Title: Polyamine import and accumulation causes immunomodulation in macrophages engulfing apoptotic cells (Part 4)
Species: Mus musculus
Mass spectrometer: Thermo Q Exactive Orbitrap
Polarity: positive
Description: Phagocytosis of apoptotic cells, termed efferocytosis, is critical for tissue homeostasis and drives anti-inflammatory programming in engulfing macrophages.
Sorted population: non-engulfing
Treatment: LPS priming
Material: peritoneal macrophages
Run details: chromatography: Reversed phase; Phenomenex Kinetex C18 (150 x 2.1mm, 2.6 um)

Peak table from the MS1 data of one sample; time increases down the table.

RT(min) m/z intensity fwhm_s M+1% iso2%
0.90 169.977 5.5e5 18 - -
0.90 144.065 4.5e5 66 - -
0.90 131.930 2.7e5 20 - -
0.90 133.968 2.1e5 17 - -
0.90 174.994 2.1e5 20 - -
0.90 146.961 1.8e5 15 - -
0.90 170.961 1.3e5 23 - -
0.90 252.943 1.1e5 17 - -
0.90 137.987 7.5e4 46 - -
0.90 143.154 6.3e4 58 - -
0.90 228.978 6.2e4 16 - -
0.90 187.107 5.0e4 8 - -
0.90 83.086 4.8e4 4 - -
0.90 178.949 4.8e4 5 - -
0.90 191.971 4.6e4 3 - -
0.90 104.054 4.3e4 4 - -
0.91 175.942 5.7e4 7 - -
0.91 113.035 5.6e4 5 - -
0.91 303.920 4.5e4 5 - -
0.91 74.024 3.7e4 5 - -
0.92 182.081 1.3e5 6 - -
0.92 171.959 6.6e4 27 - -
0.92 142.967 4.5e4 9 - -
0.92 168.013 1.6e5 11 - -
0.92 176.952 9.9e4 25 - -
0.92 118.032 4.7e4 2 - -
0.92 197.117 4.6e4 7 - -
0.93 133.927 8.1e4 20 - -
0.93 153.127 5.5e4 19 - -
0.94 238.927 7.6e4 20 - -
0.94 174.957 2.1e5 24 - -
0.94 417.961 9.4e4 15 - -
0.94 399.012 9.2e4 24 - -
0.94 196.008 8.2e4 9 - -
0.94 185.153 8.0e4 60 - -
0.94 419.958 7.0e4 13 - -
0.94 444.988 6.5e4 23 - -
0.94 114.972 6.3e4 15 - -
0.94 135.053 5.3e4 14 - -
0.94 260.010 5.2e4 3 - -
0.94 155.990 5.1e4 3 - -
0.94 118.123 4.9e4 12 - -
0.95 189.959 1.2e5 19 - -
0.95 178.086 6.2e4 17 - -
0.95 190.966 6.0e4 15 - -
0.95 136.087 5.7e4 17 - -
0.95 303.883 4.7e4 9 - -
0.96 110.519 6.3e4 17 - -
0.96 76.042 4.8e4 5 - -
0.97 199.169 8.5e4 59 - -
0.98 187.096 5.0e4 3 - -
0.98 137.082 4.8e4 7 - -
0.99 487.948 6.8e4 12 - -
0.99 102.038 4.5e4 2 - -
0.99 128.082 4.2e4 3 - -
0.99 443.985 4.5e5 24 - -
0.99 112.520 5.4e4 1 - -
0.99 115.039 5.0e4 2 - -
0.99 82.066 4.4e4 7 - -
0.99 191.971 4.1e4 2 - -
1.00 132.102 9.4e5 11 - -
1.00 110.522 3.3e5 2 - -
1.00 382.988 2.8e5 22 - -
1.00 465.967 2.0e5 20 - -
1.00 190.979 1.0e5 22 - -
1.00 208.004 6.8e4 16 - -
1.00 478.969 5.9e4 16 - -
1.00 186.131 4.9e4 3 - -
1.00 100.012 1.2e5 32 - -
1.00 158.972 5.4e4 3 - -
1.00 131.070 5.3e4 7 - -
1.00 404.970 4.9e4 5 - -
1.00 204.966 4.8e4 2 - -
1.02 103.032 5.1e4 2 - -
1.02 81.045 4.1e4 5 - -
1.02 148.097 3.8e4 5 - -
1.02 403.967 3.5e5 20 - -
1.02 153.998 1.4e5 13 - -
1.02 183.945 6.7e4 22 - -
1.03 383.982 7.4e5 22 15 -
1.03 155.993 1.4e5 34 - -
1.03 379.990 1.4e5 27 - -
1.03 71.061 6.7e4 53 - -
1.03 133.105 5.9e4 7 - -
1.03 116.524 5.6e4 3 - -
1.03 224.987 5.5e4 6 - -
1.03 69.071 4.8e4 15 - -
1.03 116.972 4.5e4 15 - -
1.03 153.077 4.5e4 5 - -
1.03 144.138 4.2e4 3 - -
1.03 192.980 4.0e4 1 - -
1.03 182.078 3.9e4 3 - -
1.03 405.964 1.3e5 17 - -
1.03 434.990 6.2e4 21 - -
1.03 128.046 5.7e4 2 - -
1.04 173.078 5.2e4 6 - -
1.06 138.066 9.2e4 75 - -
1.06 155.990 5.5e4 13 - -
1.06 113.035 4.6e4 2 - -
1.06 130.123 3.6e4 4 - -
1.06 389.972 2.2e5 26 - -
1.06 103.087 8.1e4 54 - -
1.06 196.039 6.6e4 41 - -
1.06 131.070 5.4e4 1 - -
1.06 156.065 4.7e4 5 - -
1.06 95.044 4.7e4 3 - -
1.06 163.098 4.6e4 6 - -
1.06 139.050 4.4e4 5 - -
1.06 370.999 4.3e4 4 - -
1.06 76.042 4.3e4 4 - -
1.06 142.967 4.2e4 3 - -
1.06 196.154 4.1e4 5 - -
1.06 142.097 3.8e4 2 - -
1.07 110.522 3.6e5 4 - -
1.07 87.092 2.2e5 51 - -
1.07 122.071 1.8e5 72 - -
1.07 324.001 7.4e4 32 - -
1.07 156.138 6.0e4 11 - -
1.07 345.986 5.4e4 3 - -
1.07 175.107 4.8e4 13 - -
1.07 130.509 3.9e4 2 - -
1.07 160.116 5.4e4 26 - -
1.08 85.060 4.6e4 9 - -
1.09 238.145 6.3e4 12 - -
1.10 110.522 3.8e5 1 - -
1.10 185.983 1.2e5 62 - -
1.10 120.024 1.1e5 16 - -
1.10 104.046 4.4e4 11 - -
1.11 154.086 4.2e4 2 - -
1.11 114.972 4.2e4 2 - -
1.11 134.045 4.1e4 3 - -
1.11 110.522 3.9e5 3 - -
1.11 217.154 5.8e4 7 - -
1.12 85.077 7.5e5 50 - -
1.12 365.995 8.1e4 31 - -
1.12 116.082 6.3e4 27 - -
1.12 91.025 6.2e4 7 - -
1.12 113.035 4.8e4 2 - -
1.12 201.018 4.5e4 3 - -
1.12 191.001 4.4e4 3 - -
1.12 131.090 4.3e4 4 - -
1.12 148.096 4.2e4 3 - -
1.13 137.082 5.1e4 11 - -
1.14 143.039 1.9e5 44 - -
1.14 368.993 1.5e5 33 - -
1.14 87.045 1.2e5 52 - -
1.14 130.008 1.1e5 41 - -
1.14 255.231 9.7e4 59 - -
1.14 250.146 7.8e4 60 - -
1.14 112.520 5.8e4 2 - -
1.14 303.920 5.1e4 5 - -
1.14 404.970 4.6e4 2 - -
1.14 255.943 4.3e4 3 - -
1.15 218.033 1.1e5 42 - -
1.15 153.127 5.6e4 19 - -
1.15 128.046 5.5e4 11 - -
1.15 152.071 5.2e4 9 - -
1.15 186.131 4.7e4 7 - -
1.15 317.055 4.6e4 6 - -
1.15 118.123 4.1e4 8 - -
1.15 202.143 4.1e4 3 - -
1.16 142.061 4.7e4 13 - -
1.16 355.042 4.7e4 4 - -
1.16 147.990 4.6e4 9 - -
1.16 131.070 4.4e4 8 - -
1.16 114.972 3.7e4 2 - -
1.17 111.541 2.1e5 41 - -
1.17 140.082 9.6e4 61 - -
1.17 119.037 6.1e4 14 - -
1.17 196.993 5.9e4 26 - -
1.17 128.118 5.9e4 12 - -
1.17 139.098 4.9e4 7 - -
1.17 124.076 3.9e4 3 - -
1.18 81.521 7.6e5 37 - -
1.18 145.035 3.3e5 46 - -
1.18 126.103 2.0e5 49 - -
1.18 342.014 1.7e5 35 - -
1.18 171.005 1.0e5 49 - -
1.18 346.031 7.6e4 10 - -
1.18 140.021 5.6e4 14 - -
1.18 103.032 5.3e4 3 - -
1.18 113.035 5.1e4 10 - -
1.18 134.045 4.5e4 4 - -
1.18 104.046 4.5e4 2 - -
1.18 110.522 3.1e5 3 - -
1.18 114.074 1.1e5 6 - -
1.18 144.138 5.0e4 9 - -
1.18 95.044 3.7e4 3 - -
1.19 153.055 4.7e4 6 - -
1.20 114.066 9.9e4 61 - -
1.20 141.054 5.2e4 6 - -
1.20 224.988 4.0e4 2 - -
1.20 145.049 3.9e4 2 - -
1.21 115.039 6.1e4 42 - -
1.21 162.998 5.3e4 12 - -
1.21 175.108 5.3e4 5 - -
1.21 119.014 4.7e4 7 - -
1.21 303.920 4.2e4 7 - -
1.22 111.044 5.3e4 44 - -
1.22 209.153 5.0e4 11 - -
